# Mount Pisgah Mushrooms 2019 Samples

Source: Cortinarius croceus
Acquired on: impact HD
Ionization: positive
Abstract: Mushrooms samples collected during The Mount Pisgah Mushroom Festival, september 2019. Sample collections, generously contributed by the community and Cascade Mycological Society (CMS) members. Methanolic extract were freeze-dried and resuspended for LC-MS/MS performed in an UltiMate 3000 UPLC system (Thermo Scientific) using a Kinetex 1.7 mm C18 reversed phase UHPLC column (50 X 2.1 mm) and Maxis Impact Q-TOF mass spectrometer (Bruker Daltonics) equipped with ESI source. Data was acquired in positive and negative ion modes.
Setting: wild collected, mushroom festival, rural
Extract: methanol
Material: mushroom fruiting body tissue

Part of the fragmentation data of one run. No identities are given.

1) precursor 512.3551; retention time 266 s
144.0792 Th, 6 / 236.1339 Th, 100 / 237.1373 Th, 11 /
478.3485 Th, 5 / 494.3441 Th, 14 / 495.3474 Th, 4 /
496.3596 Th, 31 / 497.3632 Th, 7 / 512.3552 Th, 95

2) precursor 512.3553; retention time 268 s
144.0794 Th, 5 / 236.1339 Th, 100 / 237.1371 Th, 12 /
336.1130 Th, 7 / 354.1248 Th, 4 / 494.3441 Th, 12 /
495.3478 Th, 4 / 496.3588 Th, 4 / 512.3551 Th, 92

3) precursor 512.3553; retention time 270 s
144.0798 Th, 5 / 212.1109 Th, 5 / 236.1341 Th, 100 /
237.1375 Th, 12 / 335.2111 Th, 2 / 339.2192 Th, 3 /
342.2715 Th, 3 / 349.2290 Th, 2 / 350.1310 Th, 6 /
351.1341 Th, 3 / 356.2159 Th, 3 / 368.1420 Th, 6 /
369.1449 Th, 3 / 394.2885 Th, 3 / 397.2287 Th, 2 /
494.3445 Th, 8 / 495.3466 Th, 3 / 496.3606 Th, 16 /
497.3651 Th, 3 / 512.3553 Th, 59

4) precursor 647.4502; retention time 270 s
333.1939 Th, 43 / 334.1972 Th, 9 / 335.2097 Th, 100 /
336.2130 Th, 20 / 337.2218 Th, 5

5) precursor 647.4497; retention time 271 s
333.1941 Th, 24 / 334.1974 Th, 5 / 335.2097 Th, 100 /
336.2130 Th, 21 / 337.2234 Th, 8

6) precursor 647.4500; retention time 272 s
331.1781 Th, 20 / 332.1816 Th, 16 / 333.1914 Th, 7 /
335.2097 Th, 100 / 336.2132 Th, 22 / 337.2219 Th, 7

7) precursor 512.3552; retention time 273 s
144.0789 Th, 7 / 147.0219 Th, 3 / 168.1534 Th, 4 /
222.1689 Th, 2 / 236.1339 Th, 100 / 237.1387 Th, 10 /
339.2173 Th, 12 / 340.2242 Th, 2 / 350.1290 Th, 4 /
368.1409 Th, 2 / 414.2792 Th, 3 / 478.3480 Th, 4 /
494.3436 Th, 4 / 496.3600 Th, 27 / 497.3626 Th, 7 /
512.3553 Th, 37

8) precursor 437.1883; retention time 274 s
95.0571 Th, 3 / 105.0431 Th, 5 / 107.0588 Th, 3 /
109.0739 Th, 4 / 121.0143 Th, 10 / 121.0752 Th, 5 /
123.0291 Th, 3 / 124.0141 Th, 8 / 133.0771 Th, 3 /
135.0940 Th, 4 / 147.0948 Th, 4 / 211.0461 Th, 3 /
229.0579 Th, 3 / 238.2023 Th, 3 / 247.0701 Th, 3 /
266.1949 Th, 4 / 268.1782 Th, 6 / 276.1849 Th, 4 /
277.2021 Th, 4 / 280.1780 Th, 3 / 284.2119 Th, 7 /
303.1094 Th, 3 / 307.2039 Th, 3 / 322.0573 Th, 8 /
326.1882 Th, 3 / 351.1769 Th, 7 / 365.1540 Th, 4 /
369.1861 Th, 4 / 376.2754 Th, 6 / 404.2747 Th, 4 /
417.2700 Th, 10 / 418.2708 Th, 4 / 422.2856 Th, 55 /
423.2866 Th, 11 / 435.2819 Th, 7 / 437.1882 Th, 100

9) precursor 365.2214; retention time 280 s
95.0569 Th, 1 / 195.0805 Th, 1 / 210.1098 Th, 1 /
263.1125 Th, 1 / 313.1669 Th, 3 / 314.1681 Th, 1 /
331.1783 Th, 3 / 333.1909 Th, 1 / 345.1923 Th, 1 /
363.2051 Th, 21 / 365.2215 Th, 100

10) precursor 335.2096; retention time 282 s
79.0235 Th, 2 / 81.0396 Th, 2 / 91.0257 Th, 1 /
93.0417 Th, 2 / 95.0570 Th, 3 / 97.0354 Th, 2 /
105.0423 Th, 1 / 121.0769 Th, 1 / 133.0761 Th, 2 /
136.0947 Th, 1 / 143.0605 Th, 1 / 145.0770 Th, 2 /
147.0920 Th, 2 / 159.0950 Th, 1 / 161.1110 Th, 2 /
164.0890 Th, 1 / 171.0995 Th, 1 / 173.1142 Th, 1 /
176.1233 Th, 1 / 177.1113 Th, 1 / 186.0743 Th, 2 /
190.1008 Th, 2 / 195.0822 Th, 2 / 199.1297 Th, 1 /
206.1364 Th, 1 / 211.0488 Th, 1 / 220.1150 Th, 1 /
223.0820 Th, 2 / 229.1453 Th, 1 / 232.1921 Th, 1 /
277.2080 Th, 1 / 293.1715 Th, 1 / 294.2311 Th, 2 /
295.1501 Th, 1 / 333.1930 Th, 44 / 335.2095 Th, 100

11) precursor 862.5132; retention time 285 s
88.0102 Th, 6 / 106.0228 Th, 9 / 154.9886 Th, 10 /
173.0011 Th, 7 / 245.2120 Th, 4 / 260.0395 Th, 6 /
263.2234 Th, 16 / 264.2269 Th, 4 / 337.2644 Th, 100 /
338.2677 Th, 23 / 339.2709 Th, 3 / 350.2601 Th, 10 /
351.2630 Th, 2 / 417.2346 Th, 10 / 418.2377 Th, 3 /
504.2695 Th, 13 / 505.2728 Th, 3 / 522.2797 Th, 25 /
523.2834 Th, 7

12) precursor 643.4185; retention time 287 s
331.1784 Th, 3 / 333.1938 Th, 100 / 334.1971 Th, 21 /
335.2081 Th, 12

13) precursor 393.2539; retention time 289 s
67.0224 Th, 1 / 83.0557 Th, 2 / 93.0427 Th, 2 /
107.0588 Th, 4 / 110.0443 Th, 2 / 120.0570 Th, 3 /
121.0761 Th, 3 / 131.0594 Th, 2 / 133.0778 Th, 2 /
147.0939 Th, 3 / 157.0793 Th, 2 / 161.0732 Th, 2 /
161.1096 Th, 2 / 173.1118 Th, 1 / 183.0975 Th, 2 /
195.0985 Th, 2 / 197.0296 Th, 2 / 197.1121 Th, 2 /
211.0447 Th, 1 / 221.1188 Th, 2 / 229.0602 Th, 2 /
232.1518 Th, 3 / 234.1325 Th, 2 / 234.1643 Th, 2 /
236.1330 Th, 1 / 247.0703 Th, 2 / 263.1798 Th, 2 /
265.1412 Th, 2 / 331.1778 Th, 4 / 335.1826 Th, 3 /
347.1428 Th, 3 / 353.1945 Th, 3 / 360.0562 Th, 4 /
391.2374 Th, 7 / 391.2909 Th, 3 / 393.2534 Th, 100

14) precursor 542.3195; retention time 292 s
86.0667 Th, 4 / 104.0796 Th, 35 / 105.0835 Th, 2 /
146.9592 Th, 24 / 184.0540 Th, 8 / 337.2646 Th, 13 /
338.2689 Th, 3 / 367.2509 Th, 2 / 439.2177 Th, 2 /
483.2445 Th, 100 / 484.2471 Th, 26 / 485.2487 Th, 5 /
542.3181 Th, 13

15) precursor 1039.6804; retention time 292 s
104.0794 Th, 15 / 184.0545 Th, 19 / 282.1949 Th, 10 /
310.1932 Th, 2 / 313.2595 Th, 4 / 337.2615 Th, 6 /
355.1771 Th, 9 / 356.1788 Th, 3 / 359.2105 Th, 3 /
387.2039 Th, 3 / 391.2383 Th, 7 / 407.2744 Th, 3 /
417.2210 Th, 2 / 438.2811 Th, 4 / 483.2441 Th, 8 /
484.2528 Th, 3 / 502.3275 Th, 6 / 503.3314 Th, 4 /
520.3375 Th, 100 / 521.3409 Th, 27 / 522.3446 Th, 5 /
523.3455 Th, 3 / 531.2678 Th, 12 / 532.2747 Th, 4 /
542.3192 Th, 23 / 543.3176 Th, 6 / 544.3291 Th, 3 /
555.1610 Th, 3 / 556.1710 Th, 4 / 581.8198 Th, 28 /
582.3231 Th, 13 / 582.8236 Th, 5 / 627.3381 Th, 5 /
628.3337 Th, 3 / 1037.5946 Th, 3 / 1039.6794 Th, 8

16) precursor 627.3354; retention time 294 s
95.0583 Th, 1 / 121.0740 Th, 1 / 135.0944 Th, 1 /
187.0908 Th, 1 / 203.0351 Th, 4 / 241.1121 Th, 2 /
261.2071 Th, 1 / 263.2221 Th, 1 / 279.2195 Th, 1 /
315.1842 Th, 2 / 317.1982 Th, 1 / 323.2107 Th, 1 /
331.1816 Th, 1 / 333.1979 Th, 1 / 335.2144 Th, 1 /
337.1989 Th, 1 / 347.2114 Th, 1 / 351.2128 Th, 1 /
361.1944 Th, 2 / 379.2092 Th, 2 / 380.2144 Th, 1 /
447.2684 Th, 1 / 462.2708 Th, 1 / 462.7730 Th, 1 /
465.2778 Th, 14 / 466.2819 Th, 4 / 467.2816 Th, 1 /
529.3859 Th, 1 / 543.2963 Th, 1 / 543.7979 Th, 1 /
624.0327 Th, 1 / 625.3367 Th, 1 / 625.4092 Th, 1 /
627.3353 Th, 100

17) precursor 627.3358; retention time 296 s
121.0763 Th, 7 / 131.0608 Th, 4 / 135.0929 Th, 7 /
145.0781 Th, 5 / 147.0957 Th, 6 / 149.1092 Th, 5 /
173.1138 Th, 6 / 269.1676 Th, 6 / 277.2048 Th, 5 /
279.2208 Th, 5 / 293.0733 Th, 8 / 317.1651 Th, 5 /
317.1964 Th, 8 / 319.2131 Th, 18 / 329.1639 Th, 16 /
331.1785 Th, 27 / 332.1797 Th, 7 / 333.1935 Th, 100 /
334.1970 Th, 15 / 335.2036 Th, 24 / 337.2230 Th, 7 /
347.2116 Th, 8 / 349.2260 Th, 11 / 353.1939 Th, 8 /
371.2003 Th, 5 / 411.3176 Th, 6 / 465.2790 Th, 16 /
466.2834 Th, 4 / 511.3374 Th, 12 / 529.3867 Th, 23 /
530.3879 Th, 6 / 613.3743 Th, 11 / 624.0353 Th, 22 /
624.3954 Th, 5 / 625.3802 Th, 8 / 627.3357 Th, 85

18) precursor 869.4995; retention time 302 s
95.0574 Th, 3 / 98.9564 Th, 6 / 109.0750 Th, 3 /
123.0918 Th, 2 / 135.0931 Th, 2 / 137.1090 Th, 2 /
149.1098 Th, 3 / 151.1259 Th, 3 / 154.9886 Th, 45 /
161.1112 Th, 2 / 163.1270 Th, 2 / 165.1428 Th, 2 /
173.0005 Th, 13 / 245.2115 Th, 19 / 246.2149 Th, 4 /
263.2233 Th, 58 / 264.2268 Th, 12 / 337.2643 Th, 100 /
338.2677 Th, 25 / 339.2703 Th, 3 / 417.2336 Th, 14 /
418.2374 Th, 4

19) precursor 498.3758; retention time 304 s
144.0789 Th, 4 / 154.9880 Th, 3 / 162.0913 Th, 2 /
236.1338 Th, 100 / 237.1367 Th, 13 / 337.2647 Th, 5 /
338.2676 Th, 2 / 480.3652 Th, 10 / 481.3687 Th, 3 /
498.3757 Th, 43

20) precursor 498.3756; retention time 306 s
144.0790 Th, 5 / 236.1339 Th, 97 / 237.1375 Th, 12 /
480.3646 Th, 20 / 481.3679 Th, 7 / 498.3757 Th, 100

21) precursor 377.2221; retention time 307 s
313.1664 Th, 22 / 314.1708 Th, 4 / 335.1799 Th, 1 /
345.1941 Th, 9 / 346.1979 Th, 1 / 377.2220 Th, 100

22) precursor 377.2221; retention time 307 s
313.1665 Th, 22 / 314.1698 Th, 3 / 315.1788 Th, 1 /
317.1670 Th, 1 / 335.1794 Th, 1 / 345.1944 Th, 10 /
346.1978 Th, 2 / 377.2218 Th, 100

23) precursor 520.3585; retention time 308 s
104.0798 Th, 9 / 184.0540 Th, 38 / 185.0576 Th, 2 /
417.2907 Th, 16 / 418.2931 Th, 4 / 433.2870 Th, 100 /
434.2901 Th, 29 / 435.2932 Th, 4 / 461.2841 Th, 3 /
520.3576 Th, 17

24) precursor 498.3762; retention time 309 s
144.0797 Th, 5 / 236.1339 Th, 100 / 237.1369 Th, 13 /
408.4135 Th, 5 / 479.4892 Th, 2 / 480.3647 Th, 16 /
481.3688 Th, 4 / 498.3752 Th, 83

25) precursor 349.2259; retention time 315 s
81.0401 Th, 2 / 83.0544 Th, 4 / 105.0191 Th, 3 /
105.0406 Th, 3 / 107.0586 Th, 4 / 109.0713 Th, 3 /
133.0734 Th, 3 / 138.9580 Th, 3 / 143.0642 Th, 2 /
149.0332 Th, 2 / 151.0910 Th, 3 / 163.0909 Th, 2 /
165.1052 Th, 2 / 182.1310 Th, 3 / 187.0927 Th, 2 /
195.0252 Th, 2 / 203.1346 Th, 4 / 204.0862 Th, 2 /
209.0994 Th, 6 / 243.1887 Th, 3 / 253.1817 Th, 5 /
261.2045 Th, 4 / 347.2107 Th, 2 / 349.2263 Th, 100

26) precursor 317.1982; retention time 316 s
79.0231 Th, 2 / 81.0412 Th, 2 / 83.0542 Th, 2 /
91.0275 Th, 3 / 95.0589 Th, 4 / 97.0349 Th, 2 /
97.0722 Th, 2 / 97.9389 Th, 2 / 105.0440 Th, 4 /
107.0583 Th, 2 / 119.0616 Th, 4 / 121.0763 Th, 2 /
123.0548 Th, 2 / 123.0925 Th, 3 / 127.0068 Th, 2 /
128.9619 Th, 2 / 133.0744 Th, 4 / 137.1067 Th, 2 /
143.0616 Th, 2 / 147.0591 Th, 3 / 147.0953 Th, 4 /
149.0762 Th, 2 / 151.0893 Th, 4 / 159.0085 Th, 2 /
161.1113 Th, 3 / 162.1147 Th, 2 / 171.0160 Th, 2 /
173.1099 Th, 2 / 175.1281 Th, 3 / 201.1078 Th, 2 /
253.1831 Th, 2 / 255.1945 Th, 2 / 278.2348 Th, 2 /
297.0248 Th, 2 / 315.1841 Th, 2 / 317.1980 Th, 100

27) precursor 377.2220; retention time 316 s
313.1659 Th, 28 / 314.1685 Th, 5 / 330.1700 Th, 1 /
337.1960 Th, 1 / 345.1942 Th, 15 / 346.1968 Th, 3 /
377.2216 Th, 100

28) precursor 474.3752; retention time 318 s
95.0568 Th, 2 / 107.0586 Th, 3 / 121.0769 Th, 3 /
133.0767 Th, 2 / 135.0922 Th, 3 / 144.0786 Th, 5 /
145.0773 Th, 2 / 147.0950 Th, 2 / 236.1337 Th, 100 /
237.1374 Th, 8 / 297.0269 Th, 2 / 313.2638 Th, 4 /
456.3623 Th, 13 / 457.3671 Th, 5 / 474.3743 Th, 73

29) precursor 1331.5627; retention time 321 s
155.0489 Th, 7 / 156.0527 Th, 2 / 184.0542 Th, 2 /
241.0912 Th, 3 / 259.1024 Th, 2 / 327.1374 Th, 2 /
345.1433 Th, 1 / 367.1326 Th, 1 / 431.1938 Th, 1 /
453.1700 Th, 2 / 471.1878 Th, 1 / 499.2122 Th, 1 /
539.2144 Th, 2 / 556.1733 Th, 1 / 575.1865 Th, 1 /
575.4994 Th, 1 / 625.2436 Th, 2 / 626.2532 Th, 1 /
643.2667 Th, 2 / 711.2751 Th, 2 / 729.2947 Th, 1 /
797.3204 Th, 2 / 815.3273 Th, 1 / 816.3234 Th, 1 /
883.3580 Th, 3 / 901.3813 Th, 2 / 969.4056 Th, 2 /
987.4152 Th, 2 / 1055.4437 Th, 2 / 1056.4381 Th, 1 /
1073.4543 Th, 1 / 1141.4916 Th, 1 / 1142.4768 Th, 1 /
1159.4763 Th, 1 / 1245.5093 Th, 1 / 1331.5629 Th, 100

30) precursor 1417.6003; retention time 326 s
155.0481 Th, 7 / 156.0509 Th, 2 / 173.0602 Th, 1 /
184.0559 Th, 2 / 241.0929 Th, 3 / 242.0940 Th, 1 /
259.1038 Th, 2 / 281.0914 Th, 1 / 327.1342 Th, 3 /
328.1398 Th, 1 / 345.1430 Th, 1 / 367.1287 Th, 1 /
413.1713 Th, 2 / 432.1896 Th, 1 / 453.1687 Th, 2 /
539.2062 Th, 2 / 556.1712 Th, 1 / 625.2444 Th, 2 /
643.2566 Th, 1 / 711.2861 Th, 2 / 729.2981 Th, 1 /
730.2897 Th, 1 / 797.3246 Th, 2 / 798.3278 Th, 1 /
815.3405 Th, 2 / 816.3349 Th, 1 / 883.3653 Th, 2 /
901.3717 Th, 1 / 969.4026 Th, 2 / 970.4307 Th, 1 /
987.4180 Th, 2 / 1055.4373 Th, 2 / 1141.4727 Th, 2 /
1227.5216 Th, 1 / 1245.5366 Th, 1 / 1417.5983 Th, 100

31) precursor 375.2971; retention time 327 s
69.0381 Th, 25 / 81.0395 Th, 9 / 83.0569 Th, 11 /
109.0743 Th, 11 / 157.0801 Th, 38 / 181.0824 Th, 10 /
182.0900 Th, 12 / 183.0978 Th, 10 / 194.0918 Th, 12 /
195.0968 Th, 37 / 197.1160 Th, 17 / 207.0984 Th, 18 /
208.1090 Th, 16 / 209.1147 Th, 42 / 211.1303 Th, 27 /
219.1032 Th, 9 / 221.1158 Th, 28 / 222.1269 Th, 9 /
223.1300 Th, 46 / 224.1356 Th, 9 / 234.1244 Th, 18 /
235.1323 Th, 69 / 236.1388 Th, 35 / 237.1435 Th, 11 /
247.1324 Th, 10 / 248.1394 Th, 8 / 249.1488 Th, 100 /
250.1565 Th, 89 / 251.1642 Th, 78 / 261.1480 Th, 9 /
319.2160 Th, 35 / 335.1811 Th, 14 / 353.1890 Th, 15 /
371.2007 Th, 14 / 373.2784 Th, 8 / 375.2970 Th, 96

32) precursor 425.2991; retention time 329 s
81.0399 Th, 31 / 83.0556 Th, 50 / 105.0423 Th, 26 /
109.0734 Th, 31 / 133.0770 Th, 34 / 143.0633 Th, 27 /
145.0787 Th, 38 / 157.0793 Th, 38 / 159.0937 Th, 42 /
161.1101 Th, 28 / 171.0970 Th, 29 / 173.0737 Th, 39 /
183.0990 Th, 47 / 195.0979 Th, 62 / 197.1120 Th, 29 /
211.1313 Th, 26 / 213.1111 Th, 34 / 221.1157 Th, 29 /
223.1330 Th, 31 / 225.1123 Th, 34 / 225.1470 Th, 26 /
235.1331 Th, 88 / 237.1494 Th, 32 / 254.1508 Th, 26 /
255.1608 Th, 45 / 263.1292 Th, 28 / 265.1470 Th, 55 /
281.1401 Th, 56 / 283.1549 Th, 75 / 300.1583 Th, 58 /
301.1669 Th, 54 / 335.2463 Th, 100 / 379.2384 Th, 77 /
407.2296 Th, 34 / 409.3026 Th, 46 / 425.2996 Th, 78

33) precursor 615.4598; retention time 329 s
91.0270 Th, 8 / 93.0406 Th, 8 / 95.0569 Th, 7 /
109.0760 Th, 13 / 110.0774 Th, 8 / 121.0766 Th, 13 /
133.0599 Th, 10 / 151.0897 Th, 9 / 161.1093 Th, 9 /
171.0960 Th, 14 / 184.0519 Th, 14 / 199.0973 Th, 8 /
209.1073 Th, 8 / 211.1252 Th, 15 / 213.1462 Th, 8 /
227.1092 Th, 9 / 277.2015 Th, 9 / 283.1584 Th, 8 /
291.1504 Th, 8 / 295.1750 Th, 11 / 295.2095 Th, 9 /
317.1987 Th, 39 / 318.2025 Th, 14 / 319.2151 Th, 100 /
320.2161 Th, 20 / 321.2231 Th, 12 / 346.2668 Th, 9 /
383.2064 Th, 8 / 465.2882 Th, 10 / 473.1851 Th, 10 /
519.3672 Th, 8 / 573.3815 Th, 8 / 612.3681 Th, 10 /
612.4344 Th, 10 / 613.3802 Th, 38 / 613.4503 Th, 9

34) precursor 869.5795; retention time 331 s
184.0547 Th, 3 / 379.2355 Th, 2 / 425.2448 Th, 48 /
426.2488 Th, 10 / 427.2501 Th, 2 / 465.2935 Th, 8 /
466.2925 Th, 3 / 467.3088 Th, 100 / 468.3123 Th, 29 /
469.3184 Th, 7 / 556.1744 Th, 4 / 866.5270 Th, 2

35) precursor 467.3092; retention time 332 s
83.0554 Th, 2 / 84.0599 Th, 2 / 95.0563 Th, 5 /
105.0414 Th, 2 / 107.0583 Th, 2 / 109.0734 Th, 2 /
121.0789 Th, 3 / 135.0567 Th, 3 / 147.0961 Th, 3 /
149.0746 Th, 6 / 159.0935 Th, 3 / 171.0991 Th, 2 /
179.0906 Th, 2 / 181.0805 Th, 2 / 187.0891 Th, 2 /
193.1056 Th, 2 / 199.1305 Th, 2 / 203.1657 Th, 2 /
233.1383 Th, 2 / 236.1367 Th, 6 / 269.1440 Th, 2 /
321.2202 Th, 2 / 325.2049 Th, 2 / 337.2020 Th, 4 /
363.3062 Th, 2 / 367.2491 Th, 2 / 378.3826 Th, 2 /
380.3851 Th, 5 / 381.3869 Th, 2 / 392.2523 Th, 4 /
424.2796 Th, 2 / 447.2760 Th, 4 / 449.2981 Th, 6 /
464.2901 Th, 2 / 465.2899 Th, 31 / 467.3089 Th, 100

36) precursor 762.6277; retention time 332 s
144.0800 Th, 2 / 149.1105 Th, 2 / 167.0499 Th, 2 /
184.0538 Th, 7 / 185.0561 Th, 2 / 236.1333 Th, 11 /
293.1995 Th, 2 / 319.2152 Th, 8 / 320.2193 Th, 2 /
337.2628 Th, 2 / 463.2734 Th, 3 / 465.2929 Th, 7 /
466.2964 Th, 2 / 467.3086 Th, 13 / 468.3152 Th, 4 /
480.3638 Th, 6 / 482.3788 Th, 3 / 498.3761 Th, 16 /
499.3787 Th, 5 / 500.3912 Th, 32 / 501.3952 Th, 10 /
502.3987 Th, 3 / 529.3832 Th, 2 / 545.3831 Th, 2 /
575.5023 Th, 14 / 576.5060 Th, 6 / 633.4501 Th, 2 /
647.4285 Th, 3 / 651.4600 Th, 9 / 652.4637 Th, 2 /
669.4733 Th, 2 / 672.5309 Th, 2 / 749.4412 Th, 5 /
759.5938 Th, 1 / 760.6060 Th, 2 / 762.6263 Th, 100

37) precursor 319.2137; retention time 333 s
95.0565 Th, 9 / 105.0414 Th, 4 / 107.0580 Th, 5 /
109.0776 Th, 4 / 121.0765 Th, 5 / 123.0567 Th, 4 /
133.0787 Th, 14 / 143.0616 Th, 4 / 147.0522 Th, 4 /
161.0752 Th, 10 / 163.0524 Th, 3 / 173.1118 Th, 7 /
193.1023 Th, 9 / 199.1028 Th, 5 / 199.1310 Th, 4 /
203.0903 Th, 6 / 203.1308 Th, 3 / 243.1978 Th, 4 /
263.1439 Th, 6 / 265.1656 Th, 4 / 317.2050 Th, 6 /
319.2134 Th, 100

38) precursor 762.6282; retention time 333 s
184.0536 Th, 10 / 236.1338 Th, 9 / 277.2037 Th, 3 /
319.2139 Th, 18 / 320.2189 Th, 3 / 463.2770 Th, 5 /
464.2805 Th, 2 / 465.2937 Th, 24 / 466.2951 Th, 6 /
467.3090 Th, 15 / 468.3129 Th, 4 / 469.3201 Th, 3 /
480.3637 Th, 4 / 482.3826 Th, 5 / 489.3518 Th, 2 /
498.3753 Th, 18 / 499.3806 Th, 4 / 500.3918 Th, 31 /
501.3956 Th, 10 / 502.4033 Th, 4 / 545.3798 Th, 3 /
575.5026 Th, 13 / 576.5057 Th, 5 / 633.4493 Th, 3 /
647.4265 Th, 4 / 651.4589 Th, 18 / 652.4640 Th, 3 /
667.4568 Th, 3 / 669.4731 Th, 2 / 672.5278 Th, 3 /
745.4084 Th, 2 / 749.4398 Th, 8 / 759.4323 Th, 2 /
759.5974 Th, 3 / 760.6090 Th, 2 / 762.6265 Th, 100

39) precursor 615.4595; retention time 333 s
317.1978 Th, 4 / 319.2138 Th, 100 / 320.2172 Th, 21 /
321.2286 Th, 13 / 322.2289 Th, 2

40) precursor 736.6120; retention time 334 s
109.0742 Th, 2 / 144.0777 Th, 2 / 162.0910 Th, 2 /
184.0539 Th, 2 / 236.1347 Th, 13 / 237.1371 Th, 2 /
277.2018 Th, 1 / 319.2169 Th, 2 / 321.1623 Th, 1 /
321.2308 Th, 2 / 335.2159 Th, 2 / 337.2571 Th, 1 /
351.2401 Th, 3 / 355.2144 Th, 2 / 367.2399 Th, 3 /
391.2388 Th, 3 / 423.2659 Th, 4 / 437.1889 Th, 2 /
437.2880 Th, 1 / 439.2753 Th, 1 / 441.2878 Th, 2 /
443.3087 Th, 7 / 456.3637 Th, 6 / 474.3741 Th, 38 /
475.3766 Th, 13 / 476.3773 Th, 2 / 480.3657 Th, 4 /
498.3754 Th, 13 / 499.3787 Th, 5 / 557.1812 Th, 1 /
599.5027 Th, 2 / 733.4425 Th, 3 / 733.4928 Th, 4 /
734.4879 Th, 3 / 734.6055 Th, 1 / 736.6103 Th, 100
